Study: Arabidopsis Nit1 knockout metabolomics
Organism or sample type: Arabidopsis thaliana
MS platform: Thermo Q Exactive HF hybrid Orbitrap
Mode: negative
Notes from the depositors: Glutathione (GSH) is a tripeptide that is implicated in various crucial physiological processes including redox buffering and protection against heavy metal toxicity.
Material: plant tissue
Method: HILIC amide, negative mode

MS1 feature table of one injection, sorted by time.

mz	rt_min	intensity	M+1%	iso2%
263.017	9.34	2.8e5	-	-
115.002	9.35	1.0e6	-	-
341.109	9.36	3.3e6	12	3
537.063	9.36	8.4e5	12	-
231.931	9.37	7.3e5	-	-
235.046	9.37	4.3e5	10	11
319.031	9.37	4.1e5	10	-
209.030	9.37	3.8e5	-	-
467.036	9.38	3.9e5	-	-
129.018	9.38	2.5e5	-	-
404.105	9.39	3.8e6	13	3
147.029	9.39	1.2e6	-	-
543.170	9.39	3.9e5	11	-
507.157	9.39	2.5e5	-	-
149.045	9.40	3.0e6	7	-
271.081	9.40	1.9e6	6	-
179.055	9.40	1.6e6	6	2
209.066	9.40	1.3e6	-	-
135.048	9.40	1.0e6	-	-
163.060	9.40	9.2e5	-	-
154.998	9.40	8.6e5	-	-
146.965	9.40	8.3e5	-	-
88.039	9.40	7.7e5	-	-
105.018	9.40	4.6e5	-	-
129.018	9.40	3.9e5	-	-
87.007	9.40	3.4e5	-	-
241.092	9.40	3.1e5	-	-
193.035	9.40	2.7e5	-	-
356.171	9.40	2.5e5	-	-
347.216	9.41	3.6e6	13	-
174.101	9.41	1.7e6	7	-
521.328	9.41	1.6e6	21	-
236.100	9.41	1.5e6	9	-
156.077	9.41	1.3e6	9	-
584.324	9.41	1.1e6	21	-
619.306	9.41	9.6e5	26	-
445.193	9.41	8.6e5	13	-
567.334	9.41	7.3e5	22	-
393.222	9.41	6.0e5	-	-
410.212	9.41	5.4e5	6	-
253.057	9.41	5.3e5	-	-
695.441	9.41	3.5e5	-	-
403.556	9.41	2.5e5	-	-
299.096	9.43	3.2e5	-	-
115.002	9.43	2.4e6	-	-
89.023	9.43	4.3e5	-	-
71.012	9.43	3.4e5	-	-
241.012	9.44	1.1e6	10	2
357.000	9.44	4.4e5	-	-
566.158	9.45	2.1e6	20	6
549.168	9.46	3.4e6	22	5
135.029	9.46	2.6e6	6	-
184.985	9.46	1.5e6	4	-
601.140	9.46	1.4e6	21	6
207.014	9.46	6.7e5	-	-
503.162	9.46	4.5e5	16	-
273.038	9.47	5.5e5	8	-
321.046	9.49	2.9e5	-	-
145.097	9.50	1.4e6	6	-
146.965	9.50	7.2e5	-	-
159.964	9.50	6.0e5	-	-
111.008	9.50	3.7e5	-	-
362.051	9.50	2.9e5	-	-
334.126	9.50	2.5e5	-	-
194.946	9.51	1.3e6	-	-
176.935	9.51	7.0e5	-	-
129.018	9.51	3.6e5	-	-
314.906	9.51	2.6e5	-	-
181.946	9.52	5.5e5	-	-
112.984	9.52	5.4e5	-	-
247.057	9.52	3.3e5	-	-
229.012	9.52	3.0e5	-	-
96.959	9.53	3.1e5	-	-
131.081	9.54	4.0e6	5	-
146.965	9.54	2.3e6	-	-
151.006	9.54	7.8e5	-	-
294.083	9.54	4.8e5	10	-
175.024	9.54	4.7e5	4	-
223.046	9.54	4.1e5	12	-
254.015	9.54	4.0e5	5	-
88.039	9.54	3.6e5	-	-
217.991	9.54	3.2e5	-	-
258.038	9.55	3.9e6	6	2
134.016	9.55	1.3e6	-	-
89.023	9.55	3.7e5	-	-
135.017	9.55	3.4e5	-	-
357.000	9.57	1.1e6	6	4
519.052	9.57	2.6e5	14	-
91.002	9.60	1.8e6	-	-
289.033	9.60	1.4e6	7	-
132.029	9.61	1.7e6	-	-
422.088	9.61	1.3e6	15	-
96.959	9.61	4.0e5	-	-
404.105	9.65	2.7e6	12	3
387.115	9.65	1.7e6	14	3
147.029	9.65	9.5e5	-	-
134.016	9.65	7.8e5	-	-
439.087	9.65	6.7e5	17	-
112.984	9.65	6.3e5	-	-
341.109	9.65	6.1e5	11	-
149.045	9.66	7.7e5	-	-
342.088	9.66	5.0e5	-	-
662.103	9.68	6.2e5	31	-
129.018	9.68	5.3e5	5	-
540.054	9.68	3.9e5	16	-
203.019	9.68	3.1e5	-	-
221.030	9.69	1.8e6	8	2
325.078	9.69	4.2e5	13	-
111.008	9.69	3.6e5	-	-
418.084	9.69	2.6e5	18	-
357.000	9.71	1.3e6	7	1
615.119	9.71	8.2e5	19	8
322.018	9.71	7.4e5	7	2
356.990	9.71	6.8e5	8	2
319.031	9.71	4.7e5	-	-
301.020	9.71	4.2e5	9	-
399.046	9.71	4.2e5	-	-
78.958	9.71	4.1e5	-	-
358.948	9.71	2.9e5	15	19
344.000	9.71	2.7e5	-	-
541.035	9.71	2.5e5	18	-
204.999	9.71	2.5e5	-	-
112.984	9.72	5.4e5	-	-
96.968	9.73	2.5e6	-	-
355.088	9.73	1.7e6	13	3
500.102	9.73	2.7e5	-	-
593.090	9.75	1.4e6	19	6
114.932	9.75	6.9e5	-	-
431.026	9.75	3.5e5	-	-
667.127	9.76	2.2e6	23	7
83.264	9.76	3.0e5	-	-
447.004	9.77	2.3e6	11	7
114.932	9.77	2.1e6	-	-
334.975	9.77	1.2e6	8	7
372.967	9.77	6.2e5	-	-
308.996	9.77	3.8e5	-	-
320.959	9.77	3.5e5	-	-
113.935	9.77	3.5e5	-	-
322.975	9.77	2.9e5	-	-
132.029	9.78	9.4e5	-	-
115.002	9.79	1.1e6	-	-
89.023	9.79	2.9e5	-	-
269.055	9.80	1.5e6	7	-
135.029	9.80	9.3e5	-	-
101.023	9.80	8.2e5	-	-
96.959	9.80	7.3e5	-	-
149.045	9.80	7.1e5	-	-
112.984	9.80	6.0e5	-	-
192.022	9.80	5.7e5	21	-
261.073	9.81	3.8e5	13	-
111.008	9.81	3.4e5	7	-
606.075	9.82	1.4e6	18	5
209.030	9.84	1.8e6	-	-
146.965	9.84	1.6e6	-	-
96.958	9.84	1.2e6	-	-
181.946	9.84	3.0e5	-	-
260.125	9.84	2.7e5	-	-
289.116	9.84	6.6e5	-	-
318.998	9.85	6.9e5	-	-
181.937	9.85	3.7e5	-	-
306.998	9.85	3.6e5	-	-
97.958	9.87	2.2e6	-	-
259.839	9.87	4.7e5	-	-
97.963	9.87	3.3e5	-	-
176.916	9.88	3.9e6	-	-
195.926	9.88	3.0e6	-	-
198.918	9.88	5.6e5	-	-
232.883	9.88	5.6e5	-	-
95.803	9.88	4.5e5	-	-
198.927	9.88	3.5e5	-	-
97.221	9.88	3.5e5	-	-
96.696	9.88	3.5e5	-	-
178.912	9.88	3.4e5	-	-
330.842	9.88	3.2e5	-	-
198.294	9.88	2.7e5	-	-
216.909	9.90	4.1e6	-	-
97.958	9.90	3.3e6	-	-
314.877	9.90	5.9e5	-	-
218.905	9.90	4.0e5	-	-
535.037	9.90	3.3e5	-	-
336.859	9.92	7.4e5	-	-
91.002	9.93	1.8e6	-	-
115.002	9.95	7.4e5	6	-
149.045	9.95	5.0e5	-	-
231.931	9.95	3.2e5	-	-
181.937	9.95	2.8e5	-	-
91.002	9.95	1.8e6	-	-
195.050	9.95	1.1e6	6	-
282.953	9.95	1.1e6	-	-
318.998	9.95	9.8e5	-	-
147.029	9.95	6.6e5	-	-
306.998	9.95	6.3e5	-	-
184.985	9.95	5.7e5	-	-
209.030	9.95	5.6e5	4	-
221.030	9.95	4.5e5	-	-
293.019	9.95	4.2e5	-	-
135.029	9.95	3.7e5	-	-
259.013	9.95	3.3e5	-	-
304.982	9.95	2.8e5	-	-
191.019	9.96	2.9e6	7	-
359.040	9.96	3.9e5	-	-
247.046	9.96	2.6e5	-	-
275.041	9.97	4.1e5	-	-
259.022	9.98	5.5e5	7	-
418.043	9.99	5.8e5	18	-
164.934	9.99	2.6e5	14	20
175.968	9.99	3.2e6	11	12
272.959	9.99	2.9e6	26	27
114.988	9.99	2.4e6	2	11
130.983	9.99	1.4e6	2	13
386.940	9.99	3.4e5	-	-
115.988	9.99	2.8e5	7	-
289.949	10.00	3.7e6	27	27
302.136	10.00	3.0e6	13	2
324.105	10.00	4.9e5	18	21
284.125	10.00	4.1e5	10	-
306.939	10.01	4.0e6	27	26
100.932	10.01	3.8e5	-	-
148.968	10.01	3.1e5	11	11
165.939	10.01	3.0e5	10	51
182.929	10.02	6.8e5	13	42
425.081	10.04	2.6e5	15	-
240.902	10.05	3.6e5	-	-
214.879	10.07	8.2e5	13	26
243.899	10.07	6.5e5	-	-
241.899	10.07	6.5e5	-	-
187.860	10.07	3.9e5	-	-
245.895	10.07	2.5e5	-	-
213.883	10.07	2.5e5	-	-
611.146	10.10	2.9e6	24	10
275.041	10.10	8.0e5	11	-
147.029	10.10	6.3e5	5	-
221.030	10.10	3.6e5	8	-
191.019	10.11	3.2e6	7	1
195.050	10.11	2.1e6	6	1
209.030	10.11	8.7e5	7	8
132.029	10.11	5.5e5	6	-
319.031	10.11	3.5e5	12	-
149.045	10.11	3.1e5	8	-
135.029	10.11	3.0e5	-	-
179.055	10.11	2.7e5	7	-
261.073	10.11	2.6e5	11	-
175.024	10.12	4.2e5	7	-
254.015	10.13	6.5e5	7	-
211.946	10.15	5.8e5	-	-
184.985	10.17	4.6e5	6	-
112.984	10.18	5.2e5	-	-
245.895	10.24	3.6e5	-	-
96.959	10.26	5.6e5	-	-
112.984	10.28	5.1e5	3	-
243.899	10.29	9.4e5	-	-
132.029	10.29	2.7e5	-	-
112.984	10.32	4.5e5	-	-
304.914	10.37	8.5e5	-	-
91.002	10.38	1.7e6	-	-
178.948	10.38	2.7e5	-	-
208.936	10.40	1.4e6	-	-
321.904	10.40	6.3e5	-	-
112.984	10.40	4.5e5	-	-
338.894	10.40	4.0e5	-	-
191.946	10.42	1.0e6	3	-
158.978	10.42	5.2e5	-	-
197.889	10.42	2.5e5	-	-
146.961	10.45	3.6e5	-	-
133.013	10.46	3.3e5	-	-
96.968	10.46	6.8e5	-	-
112.984	10.49	4.8e5	-	-
101.023	10.52	6.4e5	-	-
146.961	10.52	2.5e5	-	-
133.013	10.53	3.5e5	-	-
96.968	10.54	6.2e5	-	-
213.883	10.59	6.6e5	-	-
168.835	10.59	3.2e5	-	-
172.829	10.59	3.0e5	-	-
96.968	10.60	6.2e5	-	-
162.838	10.60	2.9e5	-	-
133.013	10.61	3.8e5	-	-
158.978	10.63	2.8e5	-	-
187.860	10.63	2.6e6	-	-
189.857	10.63	1.6e6	-	-
240.902	10.63	1.1e6	-	-
170.832	10.63	5.3e5	6	-
160.841	10.63	3.1e5	-	-
215.880	10.63	2.9e5	-	-
191.854	10.63	2.6e5	-	-
96.968	10.64	5.8e5	-	-
112.984	10.75	5.3e5	-	-
146.938	10.75	2.5e5	-	-
197.852	10.76	1.3e6	8	49
195.855	10.76	1.2e6	-	-
101.023	10.76	7.8e5	-	-
141.867	10.76	2.9e5	-	-
201.847	10.76	2.8e5	-	-
112.984	10.87	5.4e5	-	-
96.968	10.92	6.5e5	-	-
133.013	10.98	9.3e5	-	-
112.985	10.98	5.2e5	-	-
191.019	11.00	2.4e6	6	-
224.908	11.00	4.7e5	-	-
132.867	11.00	2.7e5	-	-
96.968	11.10	6.4e5	-	-
101.023	11.12	8.1e5	-	-
112.984	11.13	5.4e5	-	-
222.874	11.14	4.9e5	-	-
101.023	11.22	8.3e5	-	-
224.871	11.23	4.0e5	-	-
132.867	11.23	2.9e5	-	-
96.968	11.29	6.3e5	-	-
91.002	11.32	1.8e6	-	-
96.968	11.35	6.0e5	-	-
112.985	11.35	5.1e5	-	-
132.867	11.35	3.0e5	-	-
96.968	11.36	6.3e5	-	-
112.984	11.38	5.6e5	-	-
132.867	11.44	2.7e5	-	-
132.867	11.49	2.9e5	-	-
146.938	11.56	4.1e5	-	-
132.867	11.58	2.6e5	-	-
178.977	11.62	6.8e5	-	-
103.919	11.63	2.5e5	-	-
96.968	11.64	5.6e5	-	-
101.023	11.66	8.2e5	-	-
190.928	11.66	4.8e5	-	-
132.867	11.66	3.1e5	-	-
152.978	11.66	2.5e5	-	-
122.893	11.67	2.8e5	-	-
103.919	11.68	2.6e5	-	-
180.973	11.70	1.0e6	-	-
154.973	11.70	2.9e5	-	-
146.938	11.71	4.0e5	-	-
101.023	11.73	6.2e5	-	-
206.972	11.74	4.9e5	6	-
103.919	11.77	2.5e5	-	-
213.916	11.78	2.6e5	-	-
216.877	11.80	3.0e6	-	-
101.023	11.80	7.7e5	-	-
212.884	11.80	6.0e5	-	-
96.968	11.80	5.2e5	-	-
195.905	11.81	2.3e6	-	-
168.886	11.81	1.3e6	-	-
239.904	11.81	1.1e6	-	-
170.883	11.81	4.2e5	-	-
132.867	11.81	3.8e5	-	-
186.897	11.81	3.1e5	-	-
132.867	11.90	3.3e5	-	-
112.985	11.90	5.0e5	-	-
112.984	11.92	5.4e5	-	-
112.984	11.98	5.4e5	2	-
112.984	12.02	5.6e5	-	-
132.867	12.04	3.2e5	-	-
91.002	12.09	1.9e6	-	-
112.984	12.14	5.7e5	-	-
132.867	12.14	3.1e5	-	-
96.968	12.18	4.1e5	-	-
132.867	12.18	3.2e5	-	-
132.867	12.26	2.9e5	-	-
112.984	12.27	5.5e5	-	-
112.984	12.33	5.3e5	-	-
96.968	12.34	3.8e5	-	-
96.968	12.37	3.5e5	-	-
101.023	12.37	6.7e5	-	-
112.984	12.50	5.5e5	-	-
132.867	12.50	2.7e5	-	-
96.968	12.54	3.4e5	-	-
112.984	12.59	5.8e5	-	-
133.013	12.62	7.9e5	5	-
91.002	12.63	1.9e6	-	-
96.968	12.64	3.1e5	-	-
112.985	12.65	5.5e5	-	-
162.939	12.67	3.0e5	-	-
133.013	12.67	7.5e5	-	-
91.002	12.69	1.8e6	-	-
132.867	12.69	2.7e5	-	-
112.984	12.72	5.6e5	-	-
96.968	12.73	3.0e5	-	-
133.013	12.73	7.4e5	-	-
112.985	12.74	5.3e5	-	-
101.023	12.75	6.0e5	-	-
91.002	12.78	1.9e6	-	-
112.984	12.81	5.3e5	-	-
96.968	12.86	3.0e5	-	-
91.002	12.88	1.8e6	-	-
101.023	12.97	5.6e5	-	-
112.984	12.99	5.4e5	-	-
96.968	13.00	2.6e5	-	-
112.984	13.01	5.1e5	-	-
112.985	13.07	4.9e5	4	-
133.013	13.17	9.2e5	-	-
112.984	13.17	5.1e5	-	-
175.024	13.17	4.5e5	8	-
96.968	13.17	2.9e5	-	-
112.984	13.21	5.0e5	-	-
133.013	13.25	6.9e5	-	-
101.023	13.25	5.5e5	-	-
91.002	13.27	1.9e6	-	-
112.984	13.36	4.9e5	-	-
133.013	13.37	6.4e5	-	-
162.939	13.38	5.0e5	-	-
112.985	13.39	4.2e5	-	-
401.899	13.42	4.0e5	-	-
